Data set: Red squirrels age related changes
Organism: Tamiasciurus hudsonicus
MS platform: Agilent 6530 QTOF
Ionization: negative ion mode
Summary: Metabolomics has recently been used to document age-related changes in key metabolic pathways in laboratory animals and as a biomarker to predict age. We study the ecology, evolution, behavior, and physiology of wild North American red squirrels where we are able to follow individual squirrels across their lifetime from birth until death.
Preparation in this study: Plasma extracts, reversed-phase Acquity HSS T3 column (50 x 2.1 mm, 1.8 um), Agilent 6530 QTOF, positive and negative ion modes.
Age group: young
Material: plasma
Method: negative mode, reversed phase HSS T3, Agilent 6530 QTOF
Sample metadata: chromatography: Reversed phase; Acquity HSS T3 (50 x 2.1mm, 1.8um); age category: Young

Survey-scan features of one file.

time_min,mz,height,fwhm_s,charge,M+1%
1.03,115.004,2.7e4,4,1,5
1.05,191.019,5.7e4,6,1,8
1.06,157.012,8.9e3,10,-,-
1.07,216.909,7.1e3,32,-,-
1.15,197.807,1.7e4,14,1,3
1.15,195.810,1.6e4,14,-,-
1.19,236.968,1.0e4,14,1,6
1.21,247.984,7.5e3,7,-,-
1.22,128.035,6.3e4,6,1,7
1.26,115.003,1.2e4,5,1,5
1.29,151.026,5.9e4,6,1,8
1.34,180.066,6.2e4,5,1,10
1.34,73.030,7.9e3,5,-,-
1.35,117.019,9.0e4,6,1,5
1.35,279.039,6.8e4,6,1,11
1.35,424.136,7.4e3,3,1,25
1.36,209.011,1.4e4,6,1,8
1.38,243.062,1.3e4,7,1,15
1.39,289.067,1.2e4,5,1,12
1.41,189.040,1.8e4,6,1,11
1.46,222.989,1.0e4,11,1,6
1.46,215.041,8.6e3,5,-,-
1.47,130.050,8.9e3,7,-,-
1.51,161.044,3.0e4,14,1,8
1.51,160.841,1.7e4,21,-,-
1.52,217.031,7.1e3,11,-,-
1.54,103.040,3.6e4,9,1,4
1.54,117.019,1.8e4,5,1,6
1.54,229.069,1.6e4,10,1,14
1.54,171.027,1.5e4,12,-,-
1.55,160.998,9.5e3,12,-,-
1.59,162.838,1.6e4,23,-,-
1.61,215.035,1.9e4,10,1,10
1.62,130.087,7.5e4,10,1,8
1.62,198.074,1.3e4,7,-,-
1.62,263.044,1.0e4,11,1,14
1.62,147.065,8.5e3,13,1,6
1.71,255.822,7.2e3,46,-,-
1.71,195.810,8.3e3,12,-,-
1.72,129.060,7.5e4,10,-,-
1.73,197.807,9.7e3,12,-,-
1.87,267.074,1.5e5,6,1,12
1.87,303.050,2.7e4,6,1,13
1.87,335.061,1.4e4,6,1,16
1.87,535.155,1.2e4,4,1,29
1.87,365.041,8.9e3,7,1,17
1.88,325.032,7.0e3,7,1,14
2.23,207.076,1.1e4,9,1,11
2.35,115.040,8.1e4,12,1,6
2.52,215.033,9.5e3,8,-,-
2.52,293.054,8.5e3,6,-,-
2.56,232.059,2.5e4,8,1,13
2.57,164.071,2.5e5,7,1,11
2.57,351.132,1.3e4,7,1,21
2.57,683.267,1.2e4,6,1,42
2.57,564.193,9.2e3,6,1,38
2.57,188.986,6.5e4,6,1,8
2.57,222.030,9.0e3,9,1,15
2.59,117.055,1.4e4,7,-,-
2.59,131.035,1.4e4,5,1,7
2.62,144.067,9.4e3,9,-,-
2.89,136.991,1.6e4,5,1,5
3.07,117.056,2.3e4,12,1,8
3.37,218.103,4.4e4,8,1,11
3.60,117.056,4.6e4,6,1,6
3.61,167.032,7.5e3,9,-,-
3.63,212.002,8.5e3,7,-,-
3.67,145.051,3.6e5,7,1,7
3.67,239.059,3.0e4,6,1,14
3.67,411.163,1.4e4,5,1,22
3.67,371.123,1.3e4,7,1,27
3.68,203.083,3.4e5,6,1,13
3.68,407.173,9.0e4,5,1,26
3.68,429.155,2.6e4,6,1,26
3.68,261.041,1.2e4,9,1,19
3.72,271.070,1.4e4,10,-,-
3.92,181.050,2.9e4,9,1,12
3.95,254.081,3.8e4,5,1,13
3.95,218.104,2.7e4,5,1,13
4.03,156.066,1.2e4,6,-,-
4.10,285.062,1.1e4,6,1,16
4.47,129.056,2.3e5,9,1,7
4.47,197.042,1.2e4,9,1,9
4.72,242.996,1.1e4,14,-,-
4.88,129.056,3.7e5,9,1,7
4.88,197.043,1.5e4,10,1,8
4.88,281.100,8.6e3,7,1,14
4.92,160.841,8.4e3,12,-,-
4.93,178.051,6.2e4,6,1,12
4.93,162.839,7.4e3,12,-,-
5.47,137.037,2.9e4,5,1,10
5.47,205.024,1.9e4,6,1,10
5.47,194.996,1.1e4,5,1,9
5.47,297.064,9.6e3,4,1,20
5.66,131.071,3.0e4,5,1,7
5.76,168.989,3.3e4,14,1,4
5.76,192.066,1.2e4,6,1,12
5.77,212.979,5.0e4,12,1,5
5.87,159.066,8.3e3,5,1,10
5.90,165.019,3.5e4,8,1,9
6.50,361.129,2.2e4,5,1,21
6.56,131.071,1.3e4,5,1,7
6.61,249.088,1.1e4,5,1,15
6.67,165.055,1.8e4,5,1,11
6.74,345.134,2.5e4,5,1,21
7.24,165.055,8.4e3,6,1,12
7.34,172.098,2.0e4,5,1,12
7.56,345.134,8.3e4,4,1,19
7.65,165.032,1.1e4,6,1,15
7.81,145.043,8.3e3,5,1,11
7.89,206.082,1.2e4,5,-,-
8.09,196.025,9.0e3,6,1,21
8.11,245.093,9.9e3,5,1,18
8.39,112.986,1.5e4,295,-,-
8.41,137.024,1.4e4,7,-,-
8.46,173.081,2.6e4,5,1,11
8.62,403.093,1.0e4,4,-,-
8.64,505.976,1.5e4,7,-,-
8.65,818.140,9.3e3,7,-,-
8.66,691.278,2.1e6,4,1,44
8.66,345.135,1.5e6,7,1,21
8.66,713.260,2.0e5,6,1,42
8.66,691.501,1.6e5,3,-,-
8.66,381.112,1.2e5,7,1,21
8.67,239.144,1.0e4,6,1,19
8.68,816.142,1.3e4,7,1,47
8.69,507.974,1.4e4,7,1,26
8.70,413.122,3.7e4,10,1,25
9.08,347.151,2.3e5,5,1,21
9.08,695.308,3.3e4,3,1,42
9.08,383.127,3.0e4,5,1,21
9.08,415.138,1.9e4,5,1,22
9.08,717.290,8.5e3,4,1,46
9.08,405.110,7.9e3,5,1,21
9.72,267.123,9.1e3,4,1,15
10.66,179.035,3.1e4,5,1,10
10.85,359.134,7.8e3,5,1,19
10.86,349.106,8.3e3,6,1,16
10.95,187.098,1.4e5,5,1,11
10.95,209.079,1.3e4,5,1,11
11.91,159.102,1.3e4,5,1,11
12.27,157.087,1.3e4,8,-,-
12.45,413.182,1.1e4,5,1,27
13.17,201.113,7.8e3,5,1,12
13.18,966.001,1.6e4,86,1,22
13.20,537.235,7.7e3,5,1,27
13.28,159.102,3.8e4,6,1,9
13.56,411.239,1.1e4,5,1,26
13.56,401.210,8.1e3,6,1,26
13.59,405.192,9.6e3,5,1,24
13.60,395.163,1.5e4,5,1,25
14.03,407.209,1.5e5,5,1,22
14.04,397.179,7.5e4,6,1,23
14.07,281.139,9.2e3,5,1,18
14.15,157.087,1.1e4,5,1,9
14.16,427.198,9.3e3,5,-,-
14.50,514.285,4.3e4,7,1,28
14.67,667.333,1.2e4,5,1,44
15.08,215.129,1.3e4,5,1,13
15.22,229.144,3.7e4,5,1,13
15.46,267.160,1.1e4,5,1,16
15.62,173.118,7.2e3,6,1,12
15.62,283.155,7.9e3,6,1,20
15.76,514.285,1.2e4,8,1,32
15.89,530.279,9.9e3,9,1,31
15.93,253.144,1.3e4,5,1,17
16.05,185.118,6.9e4,5,1,12
16.36,491.302,1.2e4,5,1,34
16.59,530.280,8.0e3,9,1,37
16.75,239.129,1.0e4,5,1,15
16.83,637.359,8.5e3,5,1,41
16.95,329.234,7.9e3,5,1,21
17.01,343.176,1.6e4,5,1,19
17.08,498.289,9.5e3,10,1,31
17.11,185.118,1.5e4,9,1,12
17.28,514.283,1.4e4,9,1,30
17.44,359.171,1.1e4,11,-,-
17.47,309.170,9.7e3,5,1,20
17.50,187.134,1.8e5,5,1,10
17.50,255.121,1.2e4,5,1,13
17.53,194.082,5.2e4,6,1,13
17.58,293.176,2.0e4,5,1,20
17.83,514.284,7.0e3,9,1,27
18.02,551.323,1.0e4,5,1,36
18.03,541.336,1.5e4,4,1,34
18.29,213.149,7.2e3,5,1,15
18.31,498.290,9.8e3,9,1,33
18.31,285.126,7.7e3,19,-,-
18.43,690.317,1.3e4,28,-,-
18.55,582.272,3.9e4,12,1,32
18.57,514.286,1.3e6,9,1,30
18.60,572.243,9.5e3,14,1,32
18.68,215.165,7.9e3,5,1,17
19.08,531.309,9.3e3,5,1,31
19.09,541.338,2.9e4,5,1,33
19.29,371.208,1.0e4,5,1,24
19.41,416.302,1.0e4,5,1,24
19.43,437.218,2.0e4,5,1,26
19.57,556.326,1.3e4,5,1,29
19.60,498.290,7.0e3,12,1,34
